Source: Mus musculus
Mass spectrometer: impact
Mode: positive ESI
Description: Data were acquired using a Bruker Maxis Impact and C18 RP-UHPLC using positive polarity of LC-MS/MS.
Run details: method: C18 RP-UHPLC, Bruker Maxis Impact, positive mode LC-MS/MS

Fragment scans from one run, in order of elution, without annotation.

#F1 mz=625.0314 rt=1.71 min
393.971; 2
455.989; 2
475.995; 3
477.990; 5
540.007; 12
558.016; 4
622.029; 100
623.033; 19

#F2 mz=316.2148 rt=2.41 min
81.072; 6
84.084; 6
95.085; 5
102.094; 100
115.042; 11
123.120; 28
124.122; 6
128.109; 11
149.064; 7
316.214; 16

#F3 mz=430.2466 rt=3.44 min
99.044; 8
102.093; 8
115.041; 18
123.119; 24
159.067; 26
176.094; 3
216.125; 100
217.129; 11
242.140; 6
430.249; 12

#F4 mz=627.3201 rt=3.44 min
478.000; 5
542.015; 7
560.019; 4
569.318; 4
624.034; 83
625.040; 15
627.320; 100

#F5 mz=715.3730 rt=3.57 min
622.026; 5
715.372; 100

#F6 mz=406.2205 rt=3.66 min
144.079; 11
196.089; 12
233.074; 11
381.704; 10
403.712; 15
406.221; 100

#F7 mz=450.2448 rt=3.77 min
89.061; 4
133.087; 7
177.116; 6
218.102; 4
277.098; 6
447.237; 31
447.738; 13
448.237; 5
450.245; 100

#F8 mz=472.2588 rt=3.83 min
89.063; 6
133.087; 5
447.237; 5
469.250; 22
469.752; 13
472.259; 100

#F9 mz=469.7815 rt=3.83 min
89.063; 100
133.089; 86
233.072; 58

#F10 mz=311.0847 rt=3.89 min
92.052; 7
108.046; 32
154.063; 10
155.071; 8
156.013; 35
156.079; 100
173.061; 7
218.026; 9
245.106; 11
311.084; 18

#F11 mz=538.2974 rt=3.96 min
133.085; 4
535.283; 8
535.789; 5
536.294; 3
538.299; 100

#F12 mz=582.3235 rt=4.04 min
89.062; 4
133.093; 4
558.005; 4
579.315; 8
579.817; 6
580.321; 5
582.322; 100

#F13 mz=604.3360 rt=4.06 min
89.062; 3
122.065; 2
133.087; 7
144.080; 4
177.111; 4
601.324; 7
601.826; 5
602.329; 4
604.336; 100

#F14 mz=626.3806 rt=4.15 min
478.997; 4
540.005; 2
541.011; 10
542.013; 2
559.021; 3
622.027; 3
623.032; 100
624.034; 25

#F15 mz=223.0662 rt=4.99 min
101.954; 16
169.033; 14
176.983; 18
191.004; 75
207.007; 14
207.034; 67
208.034; 17
209.014; 100
210.013; 25
211.012; 16

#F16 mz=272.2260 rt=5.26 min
70.065; 23
88.078; 50
106.089; 79
230.249; 27
256.266; 100

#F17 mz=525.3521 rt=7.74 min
349.612; 6
525.353; 100

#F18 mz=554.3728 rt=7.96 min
389.255; 5
447.298; 4
551.634; 5
554.375; 100

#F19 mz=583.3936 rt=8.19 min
558.012; 2
583.394; 100

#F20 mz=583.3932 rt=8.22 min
117.094; 2
389.252; 3
447.299; 3
558.015; 3
583.393; 100

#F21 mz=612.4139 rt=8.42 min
283.268; 4
313.170; 4
331.218; 4
359.221; 7
447.293; 4
609.398; 32
610.391; 16
612.416; 100

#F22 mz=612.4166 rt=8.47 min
609.398; 3
612.417; 100

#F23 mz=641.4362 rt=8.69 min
283.269; 5
447.296; 3
563.383; 3
641.435; 100

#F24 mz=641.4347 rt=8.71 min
283.267; 4
311.297; 3
447.298; 3
641.438; 100

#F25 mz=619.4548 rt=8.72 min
331.956; 9
393.974; 21
413.979; 14
415.976; 16
455.989; 16
475.996; 20
477.994; 37
540.009; 100
541.012; 10
558.018; 37

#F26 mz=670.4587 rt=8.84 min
117.093; 3
283.269; 5
311.300; 3
670.457; 100

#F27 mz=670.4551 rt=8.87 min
117.093; 2
283.266; 2
447.295; 2
670.457; 100

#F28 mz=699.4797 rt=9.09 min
311.297; 3
355.307; 2
384.329; 19
385.338; 4
401.354; 8
665.596; 7
699.478; 100

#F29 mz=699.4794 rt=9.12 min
313.201; 3
384.325; 4
699.478; 100

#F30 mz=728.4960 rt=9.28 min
117.093; 3
725.168; 4
725.483; 3
728.497; 100

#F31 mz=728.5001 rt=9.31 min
727.484; 3
727.995; 4
728.497; 100

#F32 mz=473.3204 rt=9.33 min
184.893; 4
249.072; 19
250.076; 6
305.133; 51
306.136; 10
361.196; 100
362.197; 24
417.253; 18
418.265; 5
471.366; 4

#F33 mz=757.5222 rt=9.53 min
756.505; 7
757.012; 6
757.399; 4
757.520; 100
758.020; 83

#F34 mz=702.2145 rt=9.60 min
223.068; 32
281.055; 26
285.014; 26
299.064; 30
355.073; 100
356.070; 28
357.071; 15
359.030; 34
371.103; 27
429.095; 20

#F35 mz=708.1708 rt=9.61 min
223.066; 6
225.061; 5
287.010; 4
299.062; 6
355.071; 5
356.075; 5
357.072; 12
362.030; 4
706.505; 5
708.172; 100

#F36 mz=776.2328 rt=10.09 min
223.066; 33
281.055; 21
285.014; 28
299.067; 46
355.072; 100
356.075; 40
359.032; 45
360.030; 18
371.105; 38
429.091; 26
